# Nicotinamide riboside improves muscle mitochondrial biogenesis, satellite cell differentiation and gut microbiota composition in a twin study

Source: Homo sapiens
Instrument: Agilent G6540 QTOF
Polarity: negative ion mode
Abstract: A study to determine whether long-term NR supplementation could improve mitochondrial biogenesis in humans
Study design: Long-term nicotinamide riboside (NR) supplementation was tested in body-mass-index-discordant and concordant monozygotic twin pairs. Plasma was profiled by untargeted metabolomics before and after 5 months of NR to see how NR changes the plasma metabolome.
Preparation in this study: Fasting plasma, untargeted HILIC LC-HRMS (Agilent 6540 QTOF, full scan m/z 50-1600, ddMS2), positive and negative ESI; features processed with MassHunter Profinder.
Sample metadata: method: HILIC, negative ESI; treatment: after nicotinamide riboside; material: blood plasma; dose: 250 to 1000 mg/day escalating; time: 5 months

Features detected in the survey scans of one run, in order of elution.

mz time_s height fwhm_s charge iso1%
746.999 30 1.3e3 12 - -
342.989 30 1.3e3 31 - -
789.011 30 1.2e3 10 - -
797.006 30 1.0e3 53 - -
987.011 30 8.8e2 12 - -
1057.014 30 8.7e2 7 - -
651.004 31 1.3e3 12 - -
893.008 31 1.0e3 13 - -
1021.011 31 8.4e2 11 - -
486.994 31 1.3e3 9 - -
236.981 31 1.2e3 5 - -
208.985 31 1.1e3 15 - -
1029.006 31 9.9e2 6 - -
895.006 31 9.9e2 9 - -
907.000 31 9.4e2 14 - -
943.005 31 9.1e2 3 - -
965.011 32 9.4e2 21 - -
721.005 32 1.2e3 18 - -
951.017 32 8.7e2 3 - -
837.008 33 1.2e3 13 - -
767.004 33 1.1e3 53 - -
282.998 33 9.0e2 5 - -
587.008 34 1.2e3 7 - -
322.993 34 1.1e3 4 - -
769.004 34 9.5e2 10 - -
945.005 34 8.8e2 7 - -
861.002 34 8.3e2 14 - -
519.003 34 1.0e3 7 - -
329.000 34 9.1e2 9 - -
789.001 35 1.0e3 11 - -
229.862 35 1.0e3 3 - -
710.996 36 1.2e3 4 - -
532.993 36 9.9e2 7 - -
246.983 36 9.4e2 10 - -
757.001 36 8.6e2 9 - -
703.000 37 1.2e3 34 - -
752.999 37 8.7e2 13 - -
291.006 37 9.2e2 4 - -
851.000 37 8.3e2 9 - -
787.004 38 1.2e3 44 - -
745.005 38 9.6e2 18 - -
236.984 38 9.3e2 4 - -
212.997 39 1.1e3 11 - -
292.986 39 1.1e3 7 - -
867.008 39 9.1e2 39 - -
725.004 39 8.7e2 6 - -
879.013 39 8.6e2 6 - -
688.997 39 8.6e2 7 - -
578.995 40 1.3e3 6 - -
463.000 40 1.3e3 7 - -
550.995 40 1.2e3 17 - -
514.999 40 1.2e3 36 - -
605.003 40 1.2e3 12 - -
378.996 40 1.2e3 29 - -
360.996 40 1.2e3 10 - -
556.991 40 1.2e3 7 - -
747.004 40 1.2e3 46 - -
559.002 40 1.2e3 6 - -
663.000 40 1.2e3 29 - -
348.996 40 1.1e3 6 - -
272.994 40 1.1e3 7 - -
224.996 40 1.0e3 13 - -
250.996 40 8.9e2 9 - -
679.000 40 1.2e3 28 - -
711.004 40 1.2e3 16 - -
364.994 40 1.1e3 24 - -
266.988 40 8.6e2 6 - -
857.004 40 8.3e2 10 - -
380.990 41 1.2e3 8 - -
701.011 41 1.2e3 9 - -
655.000 41 1.1e3 43 - -
630.998 41 1.1e3 15 - -
460.995 41 1.1e3 20 - -
252.991 41 1.1e3 15 - -
238.995 41 1.0e3 12 - -
809.012 41 9.4e2 4 - -
248.996 41 9.2e2 7 - -
931.008 41 8.6e2 6 - -
168.990 41 8.5e2 6 - -
811.006 41 8.4e2 14 - -
869.006 41 8.2e2 21 - -
552.997 42 1.3e3 57 - -
590.999 42 1.3e3 26 - -
284.997 42 1.3e3 9 - -
595.003 42 1.2e3 8 - -
192.990 42 1.2e3 6 - -
242.988 42 1.2e3 18 - -
637.007 42 1.1e3 4 - -
739.004 42 1.1e3 15 - -
757.006 42 1.0e3 16 - -
613.009 42 1.0e3 6 - -
240.992 42 9.9e2 18 - -
625.006 42 9.6e2 7 - -
783.006 42 9.5e2 45 - -
283.001 42 8.8e2 6 - -
278.992 42 1.2e3 8 - -
346.993 42 1.1e3 24 - -
719.007 42 9.7e2 12 - -
855.013 42 9.5e2 15 - -
593.001 42 9.5e2 5 - -
839.008 42 8.8e2 36 - -
212.980 42 8.7e2 2 - -
727.004 43 1.3e3 24 - -
366.989 43 1.2e3 4 - -
792.531 43 8.8e2 9 - -
273.000 43 8.7e2 5 - -
478.998 43 1.2e3 34 - -
657.006 44 1.1e3 4 - -
873.006 44 9.8e2 40 - -
292.990 45 9.5e2 8 - -
332.997 45 1.3e3 28 - -
428.995 45 1.2e3 24 - -
809.001 45 8.6e2 18 - -
558.998 46 1.2e3 56 - -
669.009 46 1.2e3 10 - -
660.997 46 1.1e3 5 - -
659.000 46 1.1e3 18 - -
636.997 46 1.1e3 10 - -
638.998 46 1.1e3 15 - -
602.995 46 1.1e3 9 - -
291.005 46 1.0e3 7 - -
382.997 46 1.0e3 13 - -
611.008 46 1.0e3 6 - -
742.997 46 9.6e2 4 - -
320.994 46 8.8e2 4 - -
847.011 46 8.5e2 16 - -
565.004 46 1.3e3 9 - -
334.992 46 1.2e3 5 - -
870.549 46 1.0e3 10 1 60
861.012 46 9.6e2 7 - -
913.006 46 9.1e2 6 - -
629.008 47 1.1e3 10 - -
312.993 47 1.1e3 14 - -
696.995 47 9.2e2 4 - -
837.002 47 8.6e2 34 - -
386.995 48 1.3e3 11 - -
437.002 48 1.3e3 6 - -
624.995 48 1.2e3 20 - -
566.993 48 1.1e3 5 - -
689.007 48 1.1e3 15 - -
682.995 48 9.5e2 9 - -
895.011 48 8.8e2 7 - -
789.006 48 8.6e2 10 - -
307.000 48 1.3e3 6 - -
254.989 48 1.2e3 9 - -
646.998 48 1.1e3 12 - -
673.002 48 1.0e3 21 - -
931.003 48 9.1e2 11 - -
575.003 49 1.2e3 5 - -
827.002 49 1.0e3 15 - -
442.990 49 1.0e3 8 - -
845.005 49 8.9e2 20 - -
823.001 49 8.5e2 19 - -
344.991 49 1.1e3 6 - -
310.994 49 9.1e2 20 - -
567.000 50 1.0e3 6 - -
236.981 50 8.3e2 10 - -
462.999 51 1.2e3 11 - -
677.003 51 1.2e3 5 - -
316.992 51 1.1e3 9 - -
296.996 51 1.0e3 9 - -
698.999 51 9.7e2 11 - -
524.992 51 9.6e2 6 - -
874.999 51 9.1e2 15 - -
757.012 51 8.5e2 7 - -
256.984 51 8.2e2 4 - -
344.984 52 1.3e3 4 - -
478.993 52 1.0e3 10 - -
194.045 52 1.0e3 2 - -
855.658 53 1.0e3 4 - -
432.997 53 1.0e3 11 - -
371.000 53 8.2e2 7 - -
889.019 53 8.2e2 8 - -
734.995 53 8.9e2 12 - -
546.995 54 1.1e3 5 - -
420.993 54 1.1e3 9 - -
543.001 54 9.2e2 9 - -
579.004 54 1.1e3 6 - -
614.996 54 1.0e3 6 - -
296.999 55 1.1e3 6 - -
412.991 56 1.2e3 7 - -
482.993 56 1.2e3 4 - -
438.992 56 1.2e3 7 - -
619.002 56 1.1e3 76 - -
652.996 56 1.0e3 8 - -
637.001 56 9.7e2 12 - -
379.001 56 8.5e2 6 - -
384.994 56 1.2e3 7 - -
334.992 56 1.1e3 9 - -
713.002 56 1.1e3 10 - -
751.004 56 1.0e3 17 - -
476.994 56 1.0e3 20 - -
622.997 56 9.9e2 4 - -
590.994 56 9.6e2 12 - -
821.013 56 9.2e2 6 - -
645.001 57 1.2e3 8 - -
338.992 57 9.6e2 4 - -
402.996 57 9.5e2 6 - -
853.013 57 8.8e2 2 - -
869.016 57 8.6e2 8 - -
